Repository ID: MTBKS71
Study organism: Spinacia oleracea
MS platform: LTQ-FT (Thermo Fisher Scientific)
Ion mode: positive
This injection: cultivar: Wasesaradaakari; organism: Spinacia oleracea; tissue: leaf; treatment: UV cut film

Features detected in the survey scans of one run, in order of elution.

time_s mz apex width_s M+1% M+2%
6 405.207 1.9e4 10 - -
6 405.458 1.5e4 10 - -
55 203.098 8.0e3 17 - -
72 405.207 2.5e4 10 - -
72 405.458 2.0e4 10 - -
72 309.998 1.4e4 27 - -
72 1360.768 1.2e4 10 131 42
72 203.098 1.1e4 8 - -
72 270.145 1.1e4 10 - -
72 818.417 9.2e3 13 61 -
72 270.313 8.0e3 10 - -
107 405.207 1.5e4 9 - -
107 405.458 1.2e4 9 - -
107 308.001 1.1e4 15 13 96
107 203.098 1.0e4 12 31 -
107 1360.767 8.2e3 12 164 -
126 405.207 1.2e4 11 - -
126 810.889 1.1e4 11 - -
126 405.458 8.6e3 11 - -
165 405.207 1.6e4 10 - -
165 821.911 1.5e4 16 13 -
165 304.640 1.4e4 16 - -
165 405.458 1.3e4 10 - -
165 308.001 1.1e4 47 16 109
165 203.098 1.0e4 16 33 -
165 1360.767 9.9e3 10 162 -
203 405.207 2.1e4 10 - -
203 405.458 1.6e4 10 - -
203 309.998 1.3e4 13 10 23
203 203.098 1.3e4 10 29 -
203 1360.767 1.1e4 10 126 -
203 270.146 9.1e3 10 28 -
223 203.098 1.2e4 12 - -
223 270.146 1.0e4 12 - -
223 309.998 9.6e3 73 - -
223 405.209 9.3e3 21 30 -
223 270.313 8.2e3 12 - -
267 405.207 9.7e3 11 - -
279 203.098 1.2e4 11 23 -
279 405.207 8.0e3 11 - -
323 203.098 1.1e4 17 26 -
349 1361.267 1.1e4 11 - -
349 304.640 9.8e3 39 23 -
349 308.001 9.2e3 52 - -
349 309.998 8.9e3 37 - -
349 1361.768 8.5e3 17 34 -
349 405.207 8.1e3 11 25 -
372 691.054 2.2e4 10 - -
372 614.279 2.1e4 22 - -
372 614.270 2.1e4 12 - -
372 552.855 2.1e4 13 - -
372 691.065 2.0e4 13 - -
372 789.773 1.9e4 10 - -
372 1105.663 1.7e4 17 - -
372 552.847 1.7e4 12 - -
372 552.838 1.5e4 18 - -
372 460.714 1.5e4 11 - -
372 394.898 1.5e4 9 - -
372 502.596 1.5e4 13 - -
372 425.275 1.4e4 9 - -
372 368.569 1.2e4 12 - -
372 502.589 1.1e4 15 - -
372 394.903 8.6e3 22 - -
374 691.041 1.6e4 22 - -
374 614.259 1.4e4 10 - -
374 394.881 9.7e3 17 - -
374 425.267 9.6e3 12 - -
378 425.257 8.5e3 23 - -
381 361.134 1.6e4 8 - -
381 343.124 1.1e4 10 - -
383 384.150 2.2e4 10 13 -
383 162.556 2.2e4 8 10 -
383 381.080 1.8e4 11 - -
383 342.140 1.2e4 8 - -
385 219.027 1.3e4 10 - -
385 608.090 8.8e3 10 - -
387 376.038 2.1e4 17 - -
389 378.035 2.3e4 17 - -
389 1101.698 1.5e4 13 89 -
393 460.679 2.8e4 24 - -
393 325.194 2.7e4 14 - -
393 394.867 2.6e4 16 - -
393 223.527 2.4e4 14 - -
393 394.895 1.8e4 14 - -
393 502.553 1.4e4 7 - -
394 884.560 2.7e4 7 - -
394 425.237 1.5e4 16 - -
396 614.272 2.8e4 7 - -
396 345.526 2.6e4 10 - -
396 345.516 2.5e4 22 - -
396 327.703 2.2e4 14 - -
396 327.697 1.7e4 14 - -
396 325.200 1.7e4 10 - -
396 425.271 1.7e4 14 - -
396 327.692 1.5e4 14 - -
396 552.857 1.3e4 12 - -
401 921.384 2.8e4 14 - -
403 493.117 2.3e4 8 - -
405 353.085 2.9e4 9 - -
405 495.115 2.3e4 9 - -
405 315.128 2.1e4 7 - -
405 235.180 1.7e4 31 - -
407 323.074 1.2e4 10 - -
409 502.552 2.8e4 8 - -
409 921.341 2.8e4 12 - -
409 368.543 2.3e4 10 - -
410 345.510 1.4e4 5 - -
410 1216.761 1.3e4 10 - -
412 425.248 2.8e4 8 - -
412 394.888 2.7e4 8 - -
412 368.549 2.6e4 6 - -
412 460.697 2.6e4 12 - -
412 116.070 2.4e4 6 - -
412 157.097 2.4e4 8 - -
412 364.270 2.1e4 10 - -
412 157.097 1.6e4 6 - -
412 163.844 8.7e3 13 - -
413 345.522 1.8e4 6 - -
413 325.198 1.7e4 5 - -
413 394.892 1.2e4 27 - -
413 359.747 9.2e3 15 - -
415 502.579 2.8e4 12 - -
415 1407.431 2.6e4 5 59 -
415 1382.034 2.6e4 10 - -
415 229.093 2.1e4 5 - -
417 610.202 1.0e4 15 - -
418 705.186 2.1e4 16 - -
420 811.273 2.0e4 9 36 -
420 1198.416 2.0e4 13 100 -
420 829.284 1.6e4 19 - -
420 289.092 1.4e4 11 - -
420 204.087 1.2e4 11 - -
420 363.069 1.0e4 13 - -
420 1369.979 8.6e3 15 - -
422 162.556 1.7e4 11 - -
422 361.134 1.3e4 11 - -
422 342.140 1.2e4 11 - -
422 1117.389 1.1e4 17 - -
422 268.085 1.1e4 13 - -
424 525.122 9.5e3 11 - -
426 684.257 1.2e4 15 18 -
426 1386.500 9.3e3 15 - -
426 1279.441 8.2e3 11 114 -
426 1027.860 8.0e3 9 - -
428 725.204 8.8e3 11 - -
428 425.250 8.1e3 17 - -
429 1108.886 1.1e4 9 - -
429 691.017 1.0e4 18 - -
429 1189.914 8.2e3 11 - -
431 263.017 2.1e4 15 - -
431 342.620 1.3e4 8 - -
431 1206.439 1.1e4 13 66 -
433 1026.374 2.2e4 9 45 -
433 1227.369 2.2e4 11 52 -
433 1139.656 1.6e4 13 65 -
433 495.115 1.3e4 9 - -
433 263.016 1.2e4 18 - -
433 493.118 1.1e4 8 - -
435 242.087 1.1e4 5 - -
437 580.155 2.7e4 5 - -
437 666.177 2.3e4 9 18 -
437 828.230 1.9e4 7 - -
437 394.892 1.4e4 16 - -
437 249.037 1.3e4 7 - -
437 552.849 1.3e4 14 - -
437 249.206 1.1e4 20 - -
439 324.059 1.7e4 9 - -
439 829.215 1.6e4 5 - -
439 425.269 1.2e4 29 - -
439 299.134 8.1e3 7 - -
440 691.048 2.5e4 16 - -
440 789.764 2.2e4 20 - -
440 177.039 2.2e4 5 - -
440 339.093 2.1e4 7 - -
440 1382.048 1.6e4 9 - -
440 177.040 1.6e4 5 - -
440 1105.653 1.6e4 12 - -
440 921.386 1.6e4 14 - -
440 502.586 1.4e4 14 - -
440 428.037 1.2e4 9 - -
440 368.565 9.9e3 18 - -
440 394.897 9.2e3 20 - -
442 614.267 2.6e4 16 - -
442 552.841 2.1e4 14 - -
442 460.703 1.4e4 16 - -
442 785.314 9.0e3 14 - -
444 622.256 2.9e4 9 - -
444 342.140 2.1e4 11 - -
444 1218.776 1.3e4 13 - -
444 425.258 1.3e4 20 - -
444 802.320 8.2e3 9 - -
446 414.197 1.1e4 7 - -
446 340.124 9.2e3 11 - -
448 366.285 1.7e4 15 - -
448 1105.626 1.4e4 16 - -
448 1382.019 1.3e4 11 - -
448 394.880 1.3e4 15 - -
448 921.359 1.2e4 15 - -
448 394.872 9.9e3 19 - -
448 364.065 9.0e3 13 - -
